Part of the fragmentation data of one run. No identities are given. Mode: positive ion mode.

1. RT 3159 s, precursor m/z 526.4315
- ++++, over 70%: 102.072 / 100.092
- +++, 30 to 70%: 327.221 / 133.015 / 89.066
- ++, 10 to 30%: 312.787 / 257.017 / 123.063 / 104.063 / 88.120

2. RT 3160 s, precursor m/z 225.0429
- ++++, over 70%: 54.932
- +++, 30 to 70%: 83.045
- ++, 10 to 30%: 72.989
- +, up to 10%: 109.045 / 107.036 / 102.106 / 100.104 / 69.085

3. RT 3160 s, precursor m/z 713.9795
- ++++, over 70%: 576.888 / 508.895 / 466.762
- +++, 30 to 70%: 603.939 / 540.933 / 513.013 / 424.829 / 397.752 / 383.027 / 354.866

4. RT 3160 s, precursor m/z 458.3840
- ++++, over 70%: 88.111
- +++, 30 to 70%: 308.368 / 127.154 / 103.130 / 102.073
- ++, 10 to 30%: 358.721 / 338.028 / 199.117 / 181.089 / 165.007

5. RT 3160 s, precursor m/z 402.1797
- ++++, over 70%: 296.131 / 240.048 / 226.061 / 225.047 / 98.999
- +++, 30 to 70%: 238.989 / 221.990 / 221.072 / 149.057 / 100.066

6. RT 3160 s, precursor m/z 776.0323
- ++++, over 70%: 580.833 / 544.771 / 513.009
- +++, 30 to 70%: 718.246 / 717.817 / 607.896 / 545.159 / 517.933 / 470.865 / 386.828

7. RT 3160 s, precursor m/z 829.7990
- ++++, over 70%: 570.551
- ++, 10 to 30%: 829.793 / 523.420 / 184.050
- +, up to 10%: 646.543 / 569.561 / 523.985 / 272.144 / 83.005 / 81.027

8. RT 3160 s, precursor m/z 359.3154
- ++++, over 70%: 99.027
- +++, 30 to 70%: 100.036
- ++, 10 to 30%: 97.107 / 95.069
- +, up to 10%: 341.339 / 340.941 / 270.056 / 177.037 / 85.076 / 70.962

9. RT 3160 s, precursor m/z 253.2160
- ++++, over 70%: 197.030 / 56.974
- +++, 30 to 70%: 179.130 / 141.075 / 98.950 / 69.023
- ++, 10 to 30%: 123.094 / 97.032 / 95.054 / 81.024

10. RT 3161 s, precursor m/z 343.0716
- ++++, over 70%: 163.059 / 73.027
- +++, 30 to 70%: 254.865 / 104.992 / 102.083 / 90.995
- ++, 10 to 30%: 327.183 / 325.168 / 75.050 / 57.083

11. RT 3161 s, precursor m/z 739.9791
- ++++, over 70%: 184.101
- +++, 30 to 70%: 102.125
- ++, 10 to 30%: 616.897 / 185.015
- +, up to 10%: 534.782 / 513.871 / 507.922 / 413.375 / 353.014 / 88.020

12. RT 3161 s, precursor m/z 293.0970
- ++++, over 70%: 123.046 / 101.086
- ++, 10 to 30%: 275.089 / 197.022 / 149.007 / 58.925 / 57.015
- +, up to 10%: 208.958 / 135.074 / 109.005

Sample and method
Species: Homo sapiens
MS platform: Orbitrap Eclipse
Preparation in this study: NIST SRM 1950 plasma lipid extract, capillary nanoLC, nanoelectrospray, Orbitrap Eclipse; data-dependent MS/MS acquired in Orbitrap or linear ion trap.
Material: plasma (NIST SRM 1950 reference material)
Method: MS/MS in quadrupole linear ion trap
Dataset: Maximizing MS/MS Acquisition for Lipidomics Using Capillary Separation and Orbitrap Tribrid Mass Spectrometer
